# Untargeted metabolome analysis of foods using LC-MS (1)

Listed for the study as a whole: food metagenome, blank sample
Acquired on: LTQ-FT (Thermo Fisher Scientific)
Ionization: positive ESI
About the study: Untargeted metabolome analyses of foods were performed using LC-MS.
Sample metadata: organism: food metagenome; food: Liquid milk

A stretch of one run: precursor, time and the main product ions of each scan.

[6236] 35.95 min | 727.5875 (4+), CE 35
mz,intensity
522.410,18
684.686,41
760.726,20
796.443,26
825.238,14
857.496,21
868.740,42
934.323,19
977.700,14
1026.070,14
1137.399,25
1926.992,21
1940.792,58
1947.300,22
1972.524,13
1986.575,24
1991.290,100
1992.891,35

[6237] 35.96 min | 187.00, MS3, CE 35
mz,intensity
84.927,100

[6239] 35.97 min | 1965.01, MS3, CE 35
mz,intensity
1841.909,25
1857.936,9
1894.476,20
1908.397,33
1910.274,16
1922.665,32
1928.997,18
1935.095,18
1936.944,100
1939.060,12
1942.109,17
1943.479,15
1944.648,52
1945.435,12
1946.493,9
1950.495,49
1958.841,12
1959.671,31

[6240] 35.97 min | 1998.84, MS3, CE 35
mz,intensity
1807.484,31
1822.636,6
1876.170,7
1882.017,8
1905.411,22
1915.909,5
1957.474,16
1970.363,22
1975.110,13
1977.399,4
1983.519,8
1985.506,24
1987.572,5
1989.825,13
1994.719,100
1997.263,7

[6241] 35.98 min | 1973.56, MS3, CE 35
mz,intensity
1860.601,12
1880.824,14
1886.372,37
1892.440,51
1901.498,25
1908.635,41
1917.824,13
1922.441,56
1925.047,14
1926.307,38
1934.481,13
1937.685,20
1943.398,49
1945.825,100
1948.123,94
1955.787,38
1958.508,15
1965.805,66

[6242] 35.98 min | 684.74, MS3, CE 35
mz,intensity
241.085,11
274.181,22
306.857,8
316.322,11
375.418,8
426.982,14
522.715,16
532.415,15
551.396,100
552.286,67
574.278,19
581.983,13
622.942,11
663.352,18
664.339,35
672.901,36
674.594,13

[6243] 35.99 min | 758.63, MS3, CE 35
mz,intensity
425.482,12
528.235,47
577.952,21
587.187,100
602.942,14
615.357,15
647.973,26
653.651,16
693.863,27
695.159,19
709.884,53
713.304,52
721.570,17
738.176,93
744.184,9
746.949,39
749.307,40
750.654,13

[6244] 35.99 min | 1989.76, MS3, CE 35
mz,intensity
1881.597,6
1882.633,11
1886.280,17
1895.952,28
1906.568,5
1931.137,11
1942.275,18
1957.490,7
1958.603,18
1963.161,6
1964.994,32
1971.609,100
1973.243,22
1974.296,12
1976.610,7
1977.215,18
1980.298,20
1984.154,17

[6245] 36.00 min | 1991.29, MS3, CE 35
mz,intensity
1852.934,12
1901.828,24
1904.731,17
1909.603,11
1915.636,8
1929.967,8
1938.853,8
1943.347,15
1949.975,8
1952.403,18
1955.072,6
1960.765,11
1964.985,79
1967.595,17
1970.201,40
1972.490,100
1975.092,46
1977.551,10

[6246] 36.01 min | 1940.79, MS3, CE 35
mz,intensity
1819.231,8
1879.577,20
1885.778,6
1892.516,15
1897.161,14
1910.506,6
1913.557,5
1914.765,18
1916.255,14
1923.599,7
1925.073,6
1927.687,15
1928.556,12
1931.229,5
1935.761,100
1938.815,4

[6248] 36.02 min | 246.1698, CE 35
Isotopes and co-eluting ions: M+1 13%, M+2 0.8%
mz,intensity
84.865,31
187.070,100

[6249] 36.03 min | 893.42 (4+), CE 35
mz,intensity
830.758,15
835.053,16
838.309,17
839.574,36
842.720,19
860.188,44
862.833,84
864.586,44
867.301,80
869.086,100
880.396,56
931.766,21
1079.561,31
1107.226,38
1113.408,44
1155.807,20
1991.244,43
1993.384,31

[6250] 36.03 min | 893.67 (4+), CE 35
mz,intensity
830.754,18
839.860,20
860.294,41
862.891,65
864.707,54
867.423,62
869.077,78
880.272,39
931.861,15
1079.594,22
1107.490,22
1113.264,20
1156.263,13
1963.462,15
1970.744,14
1995.688,14
1996.773,31
1999.779,100

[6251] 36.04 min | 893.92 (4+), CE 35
mz,intensity
830.782,26
839.543,20
858.389,27
860.441,37
862.922,81
864.916,68
867.390,100
868.989,51
869.767,16
880.470,54
931.901,17
1079.674,30
1107.225,32
1113.178,18
1156.141,14
1947.166,41
1973.767,21
1996.167,18

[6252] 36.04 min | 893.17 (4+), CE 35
mz,intensity
839.378,27
842.755,18
860.085,36
862.796,60
864.392,44
867.148,100
868.868,89
880.196,47
1079.277,20
1107.270,39
1113.128,48
1155.992,25
1849.396,21
1891.262,35
1939.549,45
1977.861,20
1989.153,20
1994.556,36

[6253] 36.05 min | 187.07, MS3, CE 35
mz,intensity
84.804,100
168.582,5

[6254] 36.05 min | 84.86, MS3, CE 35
mz,intensity
57.081,100

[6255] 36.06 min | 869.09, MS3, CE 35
mz,intensity
340.381,14
502.173,12
562.536,22
585.640,11
656.799,8
726.135,8
735.051,19
736.761,13
799.639,34
802.170,57
805.649,10
806.648,34
821.528,8
834.413,30
838.319,100
843.029,57
847.393,83
856.196,20

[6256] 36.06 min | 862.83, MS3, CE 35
mz,intensity
527.561,16
655.708,28
673.124,6
695.938,15
734.208,29
766.726,36
806.355,37
809.915,100
813.612,8
829.912,26
830.845,51
832.835,20
838.345,99
842.515,15
843.647,9
844.497,12
851.196,12
853.682,32

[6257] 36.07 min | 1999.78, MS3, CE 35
mz,intensity
1885.161,11
1911.075,37
1930.516,48
1932.828,21
1945.325,32
1954.817,100
1955.843,16
1970.125,9
1974.315,14
1977.477,13
1981.484,35
1983.119,56
1987.248,19
1989.019,10
1989.899,10
1991.552,78
1993.512,15
1998.198,46

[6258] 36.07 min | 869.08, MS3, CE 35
mz,intensity
438.798,11
611.073,19
679.769,19
680.990,11
761.459,11
776.797,15
785.294,56
810.682,28
815.276,13
822.835,13
829.351,23
831.227,15
836.202,39
838.258,100
842.793,33
846.850,26
851.595,26
856.136,55

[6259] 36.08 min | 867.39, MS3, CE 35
mz,intensity
486.489,7
664.899,10
671.305,10
673.534,19
743.653,7
769.007,18
792.696,11
830.469,43
833.892,21
834.557,28
836.114,12
838.338,21
839.117,13
842.808,100
844.649,11
851.931,11
854.430,26
855.912,14

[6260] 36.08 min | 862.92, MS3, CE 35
mz,intensity
511.628,11
709.562,22
719.331,11
744.332,32
780.839,17
783.760,11
785.908,16
787.657,31
806.568,17
809.903,49
830.895,31
833.843,25
834.738,14
838.119,30
838.744,100
841.647,11
849.776,31
851.839,24

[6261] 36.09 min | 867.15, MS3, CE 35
mz,intensity
361.983,22
551.351,12
609.011,7
615.875,9
644.029,17
664.604,13
671.569,12
743.401,14
792.833,21
825.565,7
826.460,16
834.068,34
835.914,13
838.310,39
842.693,100
843.512,8
851.735,26
854.185,20

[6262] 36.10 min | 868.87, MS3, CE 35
mz,intensity
397.154,9
671.050,22
735.253,10
751.017,13
800.196,9
806.479,23
810.753,19
812.769,11
815.095,30
821.795,15
828.324,14
831.899,22
833.539,32
835.853,17
838.217,100
842.493,96
853.460,27
855.728,24

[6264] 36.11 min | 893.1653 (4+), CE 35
mz,intensity
835.260,21
839.266,38
842.863,20
858.617,22
860.365,54
862.818,89
864.627,82
866.886,22
867.537,98
869.027,100
880.388,49
931.928,27
1080.038,42
1107.301,41
1113.266,24
1156.061,40
1967.667,20
1981.600,44

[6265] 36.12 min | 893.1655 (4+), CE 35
mz,intensity
830.644,8
839.531,7
842.812,6
856.061,6
860.252,7
862.779,17
864.584,17
867.229,26
868.979,23
878.205,6
880.269,13
1079.682,10
1107.485,8
1113.664,5
1156.051,12
1942.515,6
1975.783,7
1994.420,100

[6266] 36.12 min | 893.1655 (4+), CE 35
mz,intensity
830.846,26
860.087,23
862.798,78
864.659,55
867.290,100
869.170,72
880.148,20
1079.389,20
1080.138,20
1107.599,26
1113.322,27
1156.104,21
1923.872,24
1950.268,52
1963.428,29
1993.610,27
1994.943,56
1999.850,21

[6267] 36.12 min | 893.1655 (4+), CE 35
mz,intensity
830.666,26
839.363,41
842.736,25
858.519,30
860.190,71
862.782,90
864.518,94
867.277,97
868.952,100
880.400,32
1079.607,45
1107.120,36
1113.126,33
1155.937,26
1912.300,30
1983.267,75
1985.347,95
1995.346,38

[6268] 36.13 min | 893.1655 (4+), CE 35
mz,intensity
839.888,18
855.915,23
860.131,18
862.950,87
864.796,69
867.513,100
869.141,66
880.310,21
1079.773,24
1107.259,39
1113.332,26
1156.430,30
1913.367,26
1958.868,16
1972.275,44
1987.992,19
1990.278,18
1996.946,41

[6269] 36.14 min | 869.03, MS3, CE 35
mz,intensity
571.404,37
615.488,44
629.370,41
657.278,52
659.657,100
662.418,68
726.024,34
744.531,35
785.281,76
806.120,34
810.675,44
821.718,57
834.030,53
838.299,74
841.948,52
842.663,44
849.618,67
856.657,56

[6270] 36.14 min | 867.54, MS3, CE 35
mz,intensity
444.362,5
479.178,7
499.371,6
657.013,6
664.703,10
728.577,8
793.876,6
800.003,5
808.763,7
809.966,7
829.343,8
834.118,21
834.932,18
838.228,28
838.916,11
842.254,5
842.883,100
847.568,6

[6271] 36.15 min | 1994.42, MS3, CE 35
mz,intensity
1828.248,11
1902.006,6
1920.592,9
1927.045,6
1928.191,23
1929.810,6
1940.834,7
1943.965,11
1949.856,6
1954.780,10
1957.449,18
1962.056,8
1967.215,100
1969.340,18
1969.963,16
1976.839,15
1980.508,6
1992.037,9

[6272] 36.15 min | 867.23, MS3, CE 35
mz,intensity
452.076,6
596.798,7
664.191,7
711.219,30
712.533,8
719.207,19
724.286,26
768.578,16
792.684,14
808.683,14
829.206,12
830.813,13
834.145,7
835.095,26
838.335,100
842.827,71
852.011,15
854.403,18

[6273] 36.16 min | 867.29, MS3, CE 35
mz,intensity
237.840,5
325.440,12
453.437,24
517.497,21
551.739,23
657.090,6
698.546,15
838.165,62
843.188,100
847.632,8
849.805,41
857.015,10

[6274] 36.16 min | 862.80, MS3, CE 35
mz,intensity
386.371,9
413.962,21
551.610,25
647.513,17
671.536,28
810.033,56
822.084,58
823.390,20
824.910,18
826.074,100
826.873,42
829.410,57
830.827,82
833.697,99
834.534,9
838.736,57
840.510,14
847.739,22

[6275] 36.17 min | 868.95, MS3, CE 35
mz,intensity
250.460,7
335.210,14
351.174,10
629.728,9
632.407,7
645.959,4
760.407,14
779.496,12
789.284,36
822.951,29
836.129,15
838.205,47
842.936,70
847.340,100
849.084,45
851.409,36
856.158,11

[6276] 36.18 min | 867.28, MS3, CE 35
mz,intensity
308.819,25
540.416,49
542.608,14
582.825,100
673.531,13
708.251,15
774.438,31
777.773,67
829.375,13
830.613,13
834.063,30
842.459,9

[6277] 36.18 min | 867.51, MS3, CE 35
mz,intensity
327.554,10
444.569,4
538.393,28
671.333,5
715.024,9
756.636,15
768.920,7
769.853,27
774.605,11
793.600,6
826.981,13
836.772,11
838.266,79
839.386,25
842.853,100
850.965,14
855.006,36

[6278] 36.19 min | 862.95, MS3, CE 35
mz,intensity
402.687,20
542.785,63
598.468,92
615.621,87
745.514,15
785.161,39
801.635,100
830.152,55
833.668,26
843.251,20

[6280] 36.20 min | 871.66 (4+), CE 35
mz,intensity
834.844,16
838.624,33
842.870,51
847.318,100
931.846,24
1036.732,17
1079.466,35
1080.564,25
1107.300,39
1113.033,20
1113.641,23
1954.669,18
1972.332,44
1977.566,20
1981.987,16
1988.172,41
1996.021,30
1997.951,19

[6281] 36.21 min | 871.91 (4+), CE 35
mz,intensity
838.542,19
843.032,59
847.422,100
858.805,29
931.849,19
950.831,13
1079.424,13
1080.231,22
1107.261,28
1113.265,28
1833.511,15
1910.992,37
1928.314,23
1952.787,42
1960.173,14
1965.042,36
1980.506,26
1984.342,14

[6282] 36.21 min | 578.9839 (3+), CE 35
mz,intensity
492.413,7
517.777,8
560.005,10
696.827,43
697.660,16
729.150,7
745.046,11
753.753,100
754.598,5
794.243,5
983.620,28
984.660,12

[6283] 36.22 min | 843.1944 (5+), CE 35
mz,intensity
786.665,4
958.574,9
983.070,100
1007.913,9
1956.801,7
1957.907,4
1975.944,7
1988.948,4
1999.154,17

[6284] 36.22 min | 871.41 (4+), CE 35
mz,intensity
838.352,22
842.848,53
847.258,90
931.794,22
1079.177,33
1101.277,20
1107.134,34
1113.148,29
1779.825,19
1910.618,37
1948.753,17
1961.946,33
1964.776,16
1979.541,100
1988.683,43
1995.999,21
1998.262,23
1999.438,71

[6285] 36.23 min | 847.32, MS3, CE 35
mz,intensity
372.590,29
406.414,10
461.774,24
558.299,13
576.422,8
586.297,26
656.641,56
660.168,14
743.430,42
778.435,52
781.734,14
793.723,16
810.513,100
818.251,8
819.047,18
834.317,82
834.989,27

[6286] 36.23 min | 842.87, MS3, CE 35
mz,intensity
533.334,29
542.445,44
583.502,36
590.222,20
636.688,52
673.966,25
696.292,33
735.105,19
744.639,33
758.291,34
777.055,25
781.071,35
786.196,19
794.107,63
810.611,73
827.110,71
830.039,100
834.255,44

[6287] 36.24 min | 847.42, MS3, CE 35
mz,intensity
548.737,9
562.360,10
598.027,13
647.823,25
691.536,16
695.394,7
726.531,19
728.638,29
756.837,14
760.383,12
772.696,10
778.187,16
806.281,6
810.773,13
819.912,13
828.620,16
834.488,100
836.482,14

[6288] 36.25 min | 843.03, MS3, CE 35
mz,intensity
411.378,56
447.082,15
449.298,25
473.480,15
570.393,42
579.257,12
622.870,56
630.574,20
661.834,38
662.486,36
679.694,67
720.588,13
768.997,86
784.175,97
793.841,26
797.275,36
829.831,100

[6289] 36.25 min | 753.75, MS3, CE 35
mz,intensity
450.299,16
489.366,23
566.386,17
601.919,16
606.195,17
614.671,29
646.440,17
662.444,17
673.958,15
679.301,75
688.333,45
697.115,72
701.778,16
723.480,25
735.648,14
736.841,35
744.711,100
745.607,23

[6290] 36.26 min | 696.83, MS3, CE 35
mz,intensity
227.132,23
245.123,26
347.773,40
351.874,48
493.335,44
519.141,29
534.096,100
545.000,23
557.941,26
572.967,40
616.896,25
621.516,54
622.438,86
642.295,84
648.267,24
649.519,24
670.464,48
688.497,30

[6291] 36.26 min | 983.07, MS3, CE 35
mz,intensity
906.120,6
929.623,5
930.629,4
934.239,15
949.862,6
954.012,12
958.574,100

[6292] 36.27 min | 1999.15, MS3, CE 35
mz,intensity
1889.164,11
1917.031,16
1923.060,9
1925.784,29
1936.284,28
1937.084,17
1938.705,9
1940.896,19
1946.171,8
1949.419,7
1967.546,8
1972.116,7
1981.968,29
1984.689,100
1987.273,7
1989.491,18
1991.437,33
1992.995,13

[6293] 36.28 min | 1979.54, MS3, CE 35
mz,intensity
1783.616,45
1889.833,49
1892.992,29
1896.179,32
1903.335,39
1942.268,32
1952.719,76
1957.780,41
1959.411,31
1964.998,26
1966.441,19
1967.198,18
1968.207,41
1969.087,24
1970.023,28
1972.400,100
1973.815,26
1974.698,17

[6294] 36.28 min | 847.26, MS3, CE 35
mz,intensity
510.235,27
615.721,50
777.565,58
793.785,100
835.497,71
843.778,18

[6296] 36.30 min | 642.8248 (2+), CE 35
mz,intensity
302.150,22
617.644,5
747.953,6
748.557,8
854.209,4
884.614,5
983.568,100
984.662,7

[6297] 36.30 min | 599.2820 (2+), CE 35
mz,intensity
327.188,27
491.257,27
500.374,23
534.002,100
542.934,48
551.037,26
569.213,28
581.674,22
590.377,70
591.152,30
629.371,45
758.399,85
871.483,75
872.536,32
982.568,42
999.462,59
1100.511,24
1110.527,24

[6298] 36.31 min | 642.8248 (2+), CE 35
mz,intensity
302.160,25
983.591,100
984.619,44

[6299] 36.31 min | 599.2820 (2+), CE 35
mz,intensity
327.227,22
440.133,21
491.475,31
500.308,23
533.989,100
543.017,43
569.389,27
581.689,24
590.556,86
591.322,30
629.324,44
698.384,21
758.435,58
759.365,26
871.462,67
872.468,30
982.524,21
999.530,40

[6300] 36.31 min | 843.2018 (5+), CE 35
mz,intensity
786.676,4
958.575,9
982.971,100
1007.801,7
1913.881,7
1916.833,5
1954.763,9
1956.178,7
1958.162,4
1959.064,7
1982.411,6
1997.020,5
1998.736,10

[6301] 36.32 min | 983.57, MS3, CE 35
mz,intensity
884.613,31
955.600,100

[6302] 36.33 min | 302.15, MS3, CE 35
mz,intensity
127.138,9
130.104,6
148.030,9
154.899,100
173.113,5
205.098,71
284.167,45

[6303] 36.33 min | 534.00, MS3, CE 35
mz,intensity
243.096,4
465.385,7
469.359,4
490.696,11
492.093,10
502.882,12
511.580,12
516.113,4
519.964,100
524.871,28

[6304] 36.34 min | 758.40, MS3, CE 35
mz,intensity
372.510,6
500.206,6
609.278,7
611.415,4
627.172,11
629.388,5
722.272,8
740.354,100

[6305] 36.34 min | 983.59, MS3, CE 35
mz,intensity
884.595,28
955.609,100
966.559,4

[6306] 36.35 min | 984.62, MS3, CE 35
mz,intensity
885.377,24
956.604,100

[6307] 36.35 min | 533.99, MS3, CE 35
mz,intensity
327.220,13
354.269,15
436.014,7
438.388,9
440.164,11
448.353,11
456.059,10
460.165,7
468.928,16
469.885,24
478.190,8
510.852,25
511.982,11
516.514,27
517.341,9
519.865,100
520.843,7
525.252,31

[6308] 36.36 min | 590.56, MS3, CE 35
mz,intensity
240.010,8
438.285,15
459.066,14
482.379,18
491.257,20
494.321,8
501.937,9
511.199,20
517.274,11
524.948,11
533.864,100
546.758,13
547.632,16
555.952,48
559.459,29
568.116,23
576.415,45
581.595,65

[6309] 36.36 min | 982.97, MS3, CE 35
mz,intensity
904.841,4
910.410,5
921.363,6
929.726,14
934.252,12
938.779,6
953.840,7
958.508,100

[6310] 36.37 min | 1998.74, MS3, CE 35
mz,intensity
1828.154,11
1839.549,12
1913.309,27
1928.481,33
1941.399,18
1948.432,34
1951.579,23
1953.351,34
1958.144,100
1959.157,14
1963.502,20
1977.074,20
1979.149,18
1984.442,22
1992.124,12
1993.940,46
1995.622,54
1996.810,83

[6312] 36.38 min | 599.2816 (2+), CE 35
mz,intensity
327.041,27
491.483,34
500.206,45
520.080,28
533.759,78
534.488,39
542.846,30
569.359,31
590.536,100
629.388,41
758.397,75
759.457,32
871.478,98
872.523,28
982.564,37
999.398,65
1000.487,29
1110.497,23

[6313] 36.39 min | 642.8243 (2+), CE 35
mz,intensity
302.224,21
884.502,5
983.601,100
984.632,9

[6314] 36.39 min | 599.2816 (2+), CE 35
mz,intensity
327.166,20
440.281,17
491.504,29
500.318,24
519.902,21
534.084,100
542.909,33
569.243,25
590.313,35
591.035,60
629.321,38
712.864,25
758.328,57
759.421,21
871.389,56
872.471,27
982.611,26
999.480,45

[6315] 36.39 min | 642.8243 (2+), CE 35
mz,intensity
302.141,29
884.491,5
983.601,100
984.592,38
